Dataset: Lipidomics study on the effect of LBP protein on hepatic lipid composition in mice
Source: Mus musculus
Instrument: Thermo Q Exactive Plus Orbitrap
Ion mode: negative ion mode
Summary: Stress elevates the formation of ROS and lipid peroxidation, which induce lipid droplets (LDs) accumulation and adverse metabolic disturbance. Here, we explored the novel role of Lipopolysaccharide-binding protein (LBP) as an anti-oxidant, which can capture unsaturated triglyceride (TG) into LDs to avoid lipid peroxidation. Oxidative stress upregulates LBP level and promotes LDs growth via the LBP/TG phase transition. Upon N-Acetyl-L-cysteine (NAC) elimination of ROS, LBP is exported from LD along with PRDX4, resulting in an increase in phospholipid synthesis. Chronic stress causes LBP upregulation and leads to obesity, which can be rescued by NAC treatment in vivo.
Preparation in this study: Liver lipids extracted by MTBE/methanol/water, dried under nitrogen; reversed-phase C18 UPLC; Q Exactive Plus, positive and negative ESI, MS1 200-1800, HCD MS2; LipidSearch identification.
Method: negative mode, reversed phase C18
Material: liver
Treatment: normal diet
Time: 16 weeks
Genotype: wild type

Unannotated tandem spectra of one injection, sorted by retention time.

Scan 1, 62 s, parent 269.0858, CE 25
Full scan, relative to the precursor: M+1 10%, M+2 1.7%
# m/z	相対強度
89.023	100

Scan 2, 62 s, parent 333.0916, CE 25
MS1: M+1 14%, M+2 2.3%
# m/z	相対強度
89.023	100
200.054	6
243.060	30

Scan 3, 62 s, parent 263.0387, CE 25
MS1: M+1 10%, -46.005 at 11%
# m/z	相対強度
89.023	100
99.007	8
101.023	11
112.986	18
113.023	7
119.033	7
135.030	4
142.997	34
147.066	4
151.024	40
173.007	22

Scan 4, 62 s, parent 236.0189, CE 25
# m/z	相対強度
124.006	100
236.019	6

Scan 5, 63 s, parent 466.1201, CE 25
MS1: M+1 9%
# m/z	相対強度
79.956	3
124.006	100

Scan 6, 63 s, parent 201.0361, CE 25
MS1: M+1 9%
# m/z	相対強度
89.023	100
201.036	11

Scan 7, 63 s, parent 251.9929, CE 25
# m/z	相対強度
89.023	4
124.006	100
139.982	4

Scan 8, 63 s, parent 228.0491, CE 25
# m/z	相対強度
96.044	3
125.016	3
140.033	6
168.028	97
228.049	100

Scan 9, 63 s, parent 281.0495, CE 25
# m/z	相対強度
85.028	7
87.007	3
89.023	34
99.007	7
101.023	35
111.007	4
112.984	63
113.023	18
119.033	13
124.006	7
128.958	5
129.017	4
131.033	8
142.997	4
143.033	3
145.060	6
151.024	5
161.044	5
173.007	5
179.055	5
221.065	100
243.061	13

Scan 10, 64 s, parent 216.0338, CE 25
# m/z	相対強度
89.023	38
104.033	100
144.007	38
148.042	63

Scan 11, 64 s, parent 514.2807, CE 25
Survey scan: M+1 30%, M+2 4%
# m/z	相対強度
128.566	1
514.281	100

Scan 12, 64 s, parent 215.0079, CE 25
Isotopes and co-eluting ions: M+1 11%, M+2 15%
# m/z	相対強度
89.022	1
103.038	1
215.008	100

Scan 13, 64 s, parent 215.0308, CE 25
# m/z	相対強度
89.023	100
103.038	81

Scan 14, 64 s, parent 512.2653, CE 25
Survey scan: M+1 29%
# m/z	相対強度
124.006	1
128.062	1
128.074	1
191.993	1
512.265	100

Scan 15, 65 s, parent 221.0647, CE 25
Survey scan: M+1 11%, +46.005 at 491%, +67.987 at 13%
# m/z	相対強度
83.012	12
85.028	27
87.007	9
89.023	9
95.012	4
99.007	11
101.023	96
111.007	4
113.023	27
131.033	19
148.990	6
159.028	4
161.044	6
221.064	100

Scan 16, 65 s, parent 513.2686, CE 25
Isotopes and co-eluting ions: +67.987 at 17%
# m/z	相対強度
89.023	1
102.955	1
110.927	1
124.006	2
125.047	1
135.029	2
157.010	2
242.894	1
272.263	1
429.121	1
513.269	100

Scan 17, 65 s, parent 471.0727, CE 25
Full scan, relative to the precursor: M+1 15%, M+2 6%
# m/z	相対強度
89.023	7
97.027	4
101.023	13
113.023	7
119.033	4
128.958	100
143.033	5
161.043	37
179.054	16
221.064	23
305.026	19
341.108	7

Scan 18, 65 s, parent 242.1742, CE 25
# m/z	相対強度
78.957	8
88.039	3
89.023	7
109.039	2
130.049	4
130.060	2
130.085	1
131.081	1
152.994	8
158.081	1
168.041	24
171.004	2
174.021	3
181.158	5
182.080	1
200.053	1
224.163	1
225.148	15
242.174	100

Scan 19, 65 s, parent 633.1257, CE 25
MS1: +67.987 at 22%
# m/z	相対強度
94.968	30
128.958	39
161.044	100
179.056	33
383.116	97

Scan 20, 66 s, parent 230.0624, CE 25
# m/z	相対強度
89.023	33
118.049	100
186.037	5
230.062	21

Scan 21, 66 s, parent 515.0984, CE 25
# m/z	相対強度
89.022	100
128.829	75
172.983	75

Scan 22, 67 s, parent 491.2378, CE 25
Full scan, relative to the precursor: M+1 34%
# m/z	相対強度
102.955	5
407.277	100
491.239	46

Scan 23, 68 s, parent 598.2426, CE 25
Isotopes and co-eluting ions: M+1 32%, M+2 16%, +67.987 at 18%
# m/z	相対強度
514.281	100

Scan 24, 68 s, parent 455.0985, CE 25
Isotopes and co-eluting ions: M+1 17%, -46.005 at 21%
# m/z	相対強度
89.023	12
104.995	7
110.914	6
112.984	100
118.929	12
124.006	12
157.010	9
218.981	15
289.053	13
371.206	23
400.316	7
409.283	42

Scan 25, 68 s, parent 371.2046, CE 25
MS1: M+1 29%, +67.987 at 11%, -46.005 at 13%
# m/z	相対強度
75.007	19
85.028	14
89.023	24
113.022	12
118.929	3
128.957	2
157.012	2
218.980	4
243.061	2
311.182	2
353.192	2
371.204	100

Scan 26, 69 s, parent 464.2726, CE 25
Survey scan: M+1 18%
# m/z	相対強度
89.023	100
124.005	4

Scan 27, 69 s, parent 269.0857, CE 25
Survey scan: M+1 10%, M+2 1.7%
# m/z	相対強度
89.023	100

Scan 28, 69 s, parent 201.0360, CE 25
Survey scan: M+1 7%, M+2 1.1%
# m/z	相対強度
89.023	100
201.036	11

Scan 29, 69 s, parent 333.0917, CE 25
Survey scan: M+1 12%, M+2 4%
# m/z	相対強度
89.023	100
110.023	3
112.984	11
200.054	6
243.060	31

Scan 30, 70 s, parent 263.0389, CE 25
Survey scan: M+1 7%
# m/z	相対強度
89.023	100
99.007	6
101.022	8
112.986	13
113.022	8
119.033	4
135.029	9
142.997	27
147.066	11
151.024	43
173.007	17
195.048	4
233.085	5
235.011	4
